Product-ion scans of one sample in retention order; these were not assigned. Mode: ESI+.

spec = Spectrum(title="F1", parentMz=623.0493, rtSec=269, mz=np.array([125.992, 245.938, 247.935, 269.940, 287.947, 289.944, 290.931, 331.955, 349.964, 351.958, 352.948, 353.960, 393.967, 413.978, 415.972, 455.988, 475.991, 477.989, 478.989, 540.004, 541.009, 558.016]), rel_int=np.array([6, 10, 8, 12, 11, 10, 8, 16, 7, 13, 7, 8, 26, 14, 15, 21, 19, 31, 6, 100, 12, 32]))

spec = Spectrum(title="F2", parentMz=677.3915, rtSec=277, mz=np.array([95.084, 105.073, 107.085, 109.104, 121.100, 131.086, 135.113, 145.103, 149.128, 163.151, 173.137, 213.134, 219.170, 243.213, 261.222, 262.225, 301.068, 317.236, 335.260, 336.259, 353.263, 437.191]), rel_int=np.array([14, 8, 21, 11, 9, 14, 11, 9, 10, 16, 12, 9, 10, 14, 100, 40, 17, 8, 38, 13, 15, 16]))

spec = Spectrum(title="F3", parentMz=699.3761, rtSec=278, mz=np.array([203.096, 288.260, 358.166, 365.112, 437.197, 438.211, 537.298, 538.311, 589.448]), rel_int=np.array([15, 15, 38, 37, 62, 27, 100, 33, 21]))

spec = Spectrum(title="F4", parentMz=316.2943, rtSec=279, mz=np.array([91.053, 93.066, 95.084, 105.071, 108.081, 109.106, 117.075, 122.098, 135.109, 219.207, 233.230, 236.238, 250.255, 262.257, 263.254, 268.259, 280.266, 281.268, 298.278, 299.274]), rel_int=np.array([18, 7, 17, 9, 8, 7, 6, 10, 7, 7, 4, 11, 20, 20, 10, 8, 100, 22, 45, 7]))

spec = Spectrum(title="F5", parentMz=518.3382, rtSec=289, mz=np.array([93.070, 104.108, 124.997, 184.076, 185.075, 331.269, 332.265, 335.250, 337.277, 338.272, 347.265, 365.110, 397.238, 405.296, 406.309, 420.717, 500.308, 516.283]), rel_int=np.array([5, 30, 22, 100, 8, 11, 8, 5, 49, 9, 5, 8, 7, 5, 5, 7, 18, 5]))

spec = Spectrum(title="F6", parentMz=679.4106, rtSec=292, mz=np.array([95.085, 105.072, 107.086, 109.102, 119.085, 121.100, 123.117, 133.103, 137.131, 147.118, 149.131, 161.133, 163.150, 175.147, 189.163, 245.228, 246.231, 263.237, 264.241, 337.275, 338.279, 499.320]), rel_int=np.array([14, 3, 5, 23, 3, 12, 10, 10, 4, 7, 4, 5, 6, 6, 4, 67, 11, 100, 19, 99, 25, 4]))

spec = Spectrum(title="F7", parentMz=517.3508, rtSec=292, mz=np.array([95.082, 109.100, 113.004, 123.121, 133.100, 135.116, 151.148, 161.133, 221.062, 245.224, 246.230, 263.237, 264.238, 325.676, 337.277, 338.277, 359.186, 397.733, 400.152, 405.297, 497.514, 515.267]), rel_int=np.array([13, 9, 6, 6, 11, 9, 6, 18, 7, 39, 7, 100, 12, 7, 84, 25, 6, 7, 6, 11, 8, 9]))

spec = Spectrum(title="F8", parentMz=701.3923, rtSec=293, mz=np.array([156.034, 203.052, 259.082, 261.020, 278.146, 298.255, 311.068, 337.264, 347.099, 348.095, 359.177, 359.683, 360.182, 365.103, 368.174, 422.129, 427.250, 539.321, 540.322, 541.319, 655.949]), rel_int=np.array([13, 5, 6, 9, 10, 6, 5, 9, 14, 5, 47, 8, 8, 21, 7, 4, 5, 100, 42, 6, 7]))

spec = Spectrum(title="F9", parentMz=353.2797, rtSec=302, mz=np.array([91.054, 93.067, 94.073, 95.083, 96.092, 107.086, 108.094, 109.100, 121.103, 123.121, 131.085, 133.099, 145.106, 147.118, 159.121, 161.132, 188.153, 201.165, 243.205, 261.221, 262.226, 335.258]), rel_int=np.array([16, 18, 10, 56, 8, 56, 10, 25, 16, 11, 18, 22, 12, 10, 18, 13, 9, 11, 27, 100, 29, 23]))

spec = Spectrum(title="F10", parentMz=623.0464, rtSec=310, mz=np.array([245.941, 247.931, 269.935, 287.946, 289.943, 290.931, 291.939, 309.946, 329.960, 331.956, 351.963, 393.972, 413.982, 415.972, 455.987, 457.985, 475.991, 477.992, 540.005, 541.006, 558.018, 559.015]), rel_int=np.array([7, 5, 9, 7, 8, 9, 5, 7, 8, 25, 8, 17, 11, 11, 16, 6, 13, 28, 100, 12, 31, 6]))

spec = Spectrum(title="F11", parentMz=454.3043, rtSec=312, mz=np.array([239.238, 282.279, 313.275, 314.278, 315.286, 337.277, 338.290]), rel_int=np.array([2, 12, 100, 22, 4, 4, 2]))

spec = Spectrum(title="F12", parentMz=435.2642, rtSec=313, mz=np.array([91.048, 93.066, 95.084, 97.065, 98.984, 105.067, 107.087, 109.100, 123.083, 135.113, 137.129, 163.153, 245.225, 246.224, 263.243, 337.275, 338.278, 339.280]), rel_int=np.array([2, 3, 6, 2, 10, 5, 2, 6, 2, 2, 3, 3, 3, 2, 12, 100, 27, 3]))

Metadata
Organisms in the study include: Solanum lycopersicum, Capsicum annuum, Solanum umbelliferum
Acquired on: micrOTOF-Q II
Material: stem
Extract: ethyl acetate:methanol:water 2:2:1
Dataset: 3D Nightshades MTQ
Tags: Plant, Metabolomics, Untargeted Metabolomics, GNPS, Nightshade
